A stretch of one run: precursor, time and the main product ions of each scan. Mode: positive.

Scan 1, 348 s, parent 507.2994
507.2930 100
429.2976 69
140.8432 61
316.7241 61
327.1738 59
196.0917 58
399.4014 58
359.3063 56
360.4202 56
475.3227 55
244.9120 54
194.0678 52
233.1117 51
323.8699 51

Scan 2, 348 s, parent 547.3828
143.0748 100
419.8361 83
328.8572 74
459.0267 71
485.8692 71
265.1270 68
369.8027 68
168.0103 65
460.2813 64
117.0934 62
446.8650 62
464.4243 62
359.8120 61
449.3678 58

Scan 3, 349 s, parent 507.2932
507.2961 100
505.3812 52
271.1764 36
505.3407 35
407.0553 32
445.0576 32
135.1292 30
226.9774 30
232.9416 30
429.1698 30
176.0982 29
262.1408 29
217.2158 28
352.9583 28

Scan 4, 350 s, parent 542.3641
184.0854 100
430.8910 27
496.8641 24
119.0898 20
153.0618 20
243.2607 19
540.4282 19
542.3688 19
390.8789 19
412.4220 19
125.0045 19
325.0782 18
396.0194 18
321.9920 17

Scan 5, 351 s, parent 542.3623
184.0865 100
345.1898 13
185.0839 13
523.0808 12
229.1778 12
235.1462 11
453.2581 11
285.1881 11
321.1675 11
444.4447 11
460.9007 11
427.2628 11
448.8490 11
104.1183 11

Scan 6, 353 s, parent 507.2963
507.2905 100
208.1165 18
337.1933 16
437.9644 15
421.2361 15
115.0903 14
354.9093 14
268.2148 14
354.8530 13
431.0191 13
223.1136 13
231.1951 13
359.2271 13
172.9926 12

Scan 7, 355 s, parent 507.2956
505.3721 100
198.1121 93
278.2294 81
295.0877 75
428.8400 68
225.0862 66
396.8437 66
417.8523 66
281.2990 65
435.8633 65
287.3333 63
184.0681 62
464.8834 62
397.2443 60

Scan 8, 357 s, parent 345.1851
240.2597 100
249.1635 71
297.1154 67
319.2299 67
280.0785 64
190.1751 63
240.1292 63
151.0125 61
228.0672 61
245.9066 59
143.0129 53
231.1587 53
269.9846 53
289.1706 53

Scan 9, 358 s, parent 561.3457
505.2711 100
561.3480 80
146.9925 30
413.3279 26
302.8830 26
225.1339 25
293.2340 24
363.9810 22
446.9281 22
543.3584 22
420.0727 22
440.2417 21
253.1570 20
474.0434 20

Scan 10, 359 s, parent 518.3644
184.0874 100
217.1806 34
145.1177 31
169.0305 30
120.0736 27
153.1406 27
269.0370 27
139.1171 26
325.1823 26
372.2719 26
125.0067 25
179.1568 25
405.3333 25
334.1956 24

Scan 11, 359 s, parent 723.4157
723.4138 100
437.2304 84
438.2282 37
560.3405 28
423.1952 27
549.7755 27
251.1846 27
268.2377 27
553.1689 26
547.7797 26
721.5554 26
129.0740 25
291.1993 25
556.6902 25

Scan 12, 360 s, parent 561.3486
561.3407 100
505.2708 81
506.2679 31
420.3175 27
223.0809 26
289.1751 24
350.1481 24
272.0391 22
425.8157 21
459.3040 21
461.2574 21
284.8991 20
390.3282 19
385.1937 19

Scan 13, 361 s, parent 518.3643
184.0878 100
104.1146 31
185.0941 19
429.3014 15
498.3315 14
197.0433 13
235.1493 12
459.1248 12
231.8250 11
411.2587 11
172.0723 11
319.8597 11
340.1750 11
402.8896 11

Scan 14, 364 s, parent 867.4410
453.2018 100
454.2039 28
455.2035 20
410.1776 5
300.3319 5
454.1484 5
454.3647 5
807.1305 4
429.1244 4
746.1910 4

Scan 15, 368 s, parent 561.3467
561.3497 100
505.2733 31
506.2655 14
462.0723 11
272.3182 11
425.0110 11
416.2466 10
314.3008 10
475.2619 10
209.0622 9
220.9574 9
101.0680 9
207.1127 9
245.1362 9

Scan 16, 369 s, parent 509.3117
509.3142 100
341.2048 43
431.8045 37
207.1212 32
408.2609 30
123.0935 29
223.1076 29
233.2090 29
226.1056 28
360.0952 28
361.2255 28
235.2316 27
378.2637 27
261.0205 26

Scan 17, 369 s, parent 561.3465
561.3480 100
505.2664 48
104.1140 13
146.9915 11
359.2931 10
314.3000 10
506.2730 9
305.0727 9
398.9599 8
133.0938 8
392.8569 8
175.1248 8
203.1019 8
405.8835 7

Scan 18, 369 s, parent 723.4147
723.4110 100
486.6680 19
381.3242 17
547.8449 16
458.2849 15
518.1939 15
123.0560 15
510.7987 15
534.9883 14
202.1697 14
479.4324 13
507.1121 13
558.8761 13
574.8557 13

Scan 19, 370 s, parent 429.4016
129.1144 100
162.0984 64
429.4056 64
381.3981 62
147.1484 58
411.2949 56
110.8614 53
256.2064 52
294.1823 50
313.1846 50
358.1979 50
107.0943 49
311.2081 49
124.0206 48

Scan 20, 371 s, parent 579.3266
353.2900 100
579.3260 31
143.0272 28
231.0107 28
322.2349 24
297.1599 24
533.2540 24
200.0808 23
317.1564 23
439.8992 23
119.0941 23
233.0023 22
294.1993 22
361.2633 22

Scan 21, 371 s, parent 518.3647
184.0874 100
236.1699 35
185.0903 24
260.0406 19
300.8979 19
263.1343 19
430.7918 18
359.2459 17
164.9312 17
113.0051 17
173.0658 17
326.8821 17
430.2945 17
279.2562 16

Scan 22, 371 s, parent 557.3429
313.2973 100
314.3039 55
239.2533 49
410.8701 48
257.2671 34
285.2452 32
175.1591 29
109.1142 28
291.2108 28
341.1927 27
350.9157 26
411.4806 26
428.1271 26
275.2757 26

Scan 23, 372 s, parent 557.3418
239.2545 100
313.2968 73
289.1717 43
442.3113 41
123.1245 35
105.0750 30
222.2136 30
398.9837 30
438.2491 29
533.3368 29
491.0556 27
506.0816 27
184.0869 27
231.0014 27

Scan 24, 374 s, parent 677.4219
677.4224 100
245.2428 13
321.2174 12
263.2591 12
293.1862 11
305.1110 11
353.1153 11
595.2925 10
145.0673 10
414.9359 10
584.9019 10
175.1433 9
215.1379 9
239.2478 9

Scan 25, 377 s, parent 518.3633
184.0843 100
123.1253 19
431.3093 19
156.9748 18
279.0201 17
362.2779 17
499.1694 17
308.3389 17
185.0854 16
264.2526 16
226.9114 16
295.8951 16
193.1013 16
390.0804 16

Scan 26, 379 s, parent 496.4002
496.4015 100
236.1684 59
237.1711 40
295.2073 34
181.0453 33
400.9262 33
134.9927 33
291.0736 32
104.1101 31
359.2345 31
184.0905 31
493.3740 31
159.1293 29
205.1380 28

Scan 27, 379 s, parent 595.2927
595.2897 100
264.9908 25
376.0719 25
387.2825 24
195.1201 24
301.0110 22
352.1248 22
228.9608 22
362.9070 22
478.3347 19
484.5844 19
350.9082 19
315.7789 19
193.0985 18

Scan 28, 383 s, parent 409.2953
407.2167 100
219.0825 61
294.2027 50
352.9059 46
399.3813 43
234.8868 41
339.2416 40
158.1641 39
407.2602 39
126.1129 38
207.1159 38
352.2406 37
406.3432 37
295.1731 36

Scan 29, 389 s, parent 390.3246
149.0325 100
173.1548 52
307.1761 50
347.2266 47
167.9226 46
307.0645 45
181.0587 43
318.9525 42
182.9545 41
229.1235 41
168.9636 40
240.8977 40
134.0761 39
213.1078 37

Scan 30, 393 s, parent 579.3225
353.2916 100
354.2942 38
317.2336 33
263.2569 32
445.3233 30
577.4243 28
577.3648 23
576.3334 21
306.8936 21
577.3246 21
213.0077 20
227.1603 20
313.2937 20
199.0685 19

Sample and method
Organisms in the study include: Acropora, Porites
Acquired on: maXis
Extract: 70% methanol
Material: coral or algae tissue disc
Setting: Malden island
Method: maXis qTOF positive mode
Transect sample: E
Data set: Southern Line Islands Coral Interactions metabolome
MassIVE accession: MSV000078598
